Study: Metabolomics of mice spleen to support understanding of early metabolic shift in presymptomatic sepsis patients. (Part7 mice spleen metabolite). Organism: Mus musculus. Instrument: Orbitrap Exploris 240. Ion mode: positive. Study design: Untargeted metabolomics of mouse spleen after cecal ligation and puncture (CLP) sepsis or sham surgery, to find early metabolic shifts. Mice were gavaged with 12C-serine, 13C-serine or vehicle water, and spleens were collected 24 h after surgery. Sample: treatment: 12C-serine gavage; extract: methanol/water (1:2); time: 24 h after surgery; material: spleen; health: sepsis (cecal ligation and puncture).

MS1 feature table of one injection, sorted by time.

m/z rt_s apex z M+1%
136.076 300 6.6e5 - -
315.166 300 5.4e5 - -
260.161 300 5.4e5 - -
635.982 300 5.2e5 - -
261.085 300 4.5e5 - -
344.089 300 3.9e5 - -
248.653 300 3.8e5 - -
439.230 300 2.9e5 - -
635.581 300 1.4e6 - -
635.781 300 1.1e6 - -
794.224 300 1.1e6 - -
635.180 300 9.8e5 - -
126.066 300 8.2e5 - -
389.251 300 5.2e5 - -
529.652 300 4.5e5 3 64
402.246 300 4.4e5 - -
320.182 300 4.3e5 - -
733.269 300 4.1e5 3 69
336.096 300 4.1e5 - -
733.101 300 3.6e5 3 101
338.182 300 3.4e5 - -
529.484 300 3.1e5 3 126
635.380 301 1.5e6 - -
157.097 301 1.3e6 - -
793.973 301 1.0e6 2 64
793.723 301 6.2e5 1 30
340.198 301 5.9e5 - -
147.076 301 5.1e5 - -
638.183 301 3.3e5 - -
284.101 301 3.1e5 - -
638.384 301 2.9e5 - -
70.065 301 2.9e5 - -
415.199 301 2.6e5 - -
326.183 302 2.0e6 1 14
441.209 302 1.2e6 - -
359.265 302 9.0e5 - -
436.272 302 8.6e5 - -
317.218 302 3.8e5 - -
529.225 302 1.5e6 - -
359.241 302 8.5e5 - -
347.229 302 6.8e5 - -
596.364 302 5.5e5 - -
459.292 302 5.3e5 - -
370.208 302 5.0e5 - -
437.251 302 4.3e5 1 22
383.204 302 2.9e5 - -
262.165 303 2.0e6 - -
153.066 303 2.0e6 - -
596.564 303 1.1e6 - -
745.454 303 8.7e5 2 45
596.765 303 8.4e5 - -
575.125 303 7.6e5 - -
187.108 303 7.3e5 - -
745.202 303 5.9e5 2 127
138.043 303 5.1e5 - -
596.966 303 4.9e5 - -
369.013 303 4.1e5 - -
398.203 303 4.1e5 - -
659.379 303 3.9e5 - -
412.248 304 1.8e6 2 46
258.145 304 1.6e6 1 11
307.044 304 1.3e6 1 12
310.176 304 1.1e6 1 17
540.848 304 9.3e5 2 61
416.287 304 5.8e5 - -
638.410 304 5.3e5 - -
388.255 304 4.3e5 - -
437.267 304 4.2e5 - -
359.192 304 3.4e5 - -
402.307 304 3.3e5 - -
301.151 304 3.2e5 - -
375.235 304 2.9e5 - -
264.101 304 2.8e5 - -
526.226 304 2.8e5 - -
418.266 304 2.6e5 - -
323.133 304 2.6e5 - -
319.708 304 1.8e6 2 30
274.176 304 1.8e6 1 13
217.118 304 1.5e6 - -
223.118 304 8.0e5 1 11
417.246 304 6.7e5 1 20
587.351 304 6.7e5 2 59
492.334 304 6.4e5 2 49
544.382 304 6.1e5 - -
501.266 304 2.9e5 - -
392.236 304 2.5e5 - -
427.266 305 2.2e6 2 41
345.225 305 1.5e6 1 15
402.271 305 1.1e6 1 19
437.772 305 1.1e6 2 51
391.719 305 6.1e5 - -
307.122 305 5.6e5 - -
272.694 305 5.5e5 - -
199.144 305 5.3e5 - -
603.767 305 4.1e5 - -
603.967 305 3.5e5 - -
754.707 305 3.0e5 - -
754.456 305 2.7e5 2 63
314.091 306 1.0e6 - -
333.156 306 7.0e5 1 18
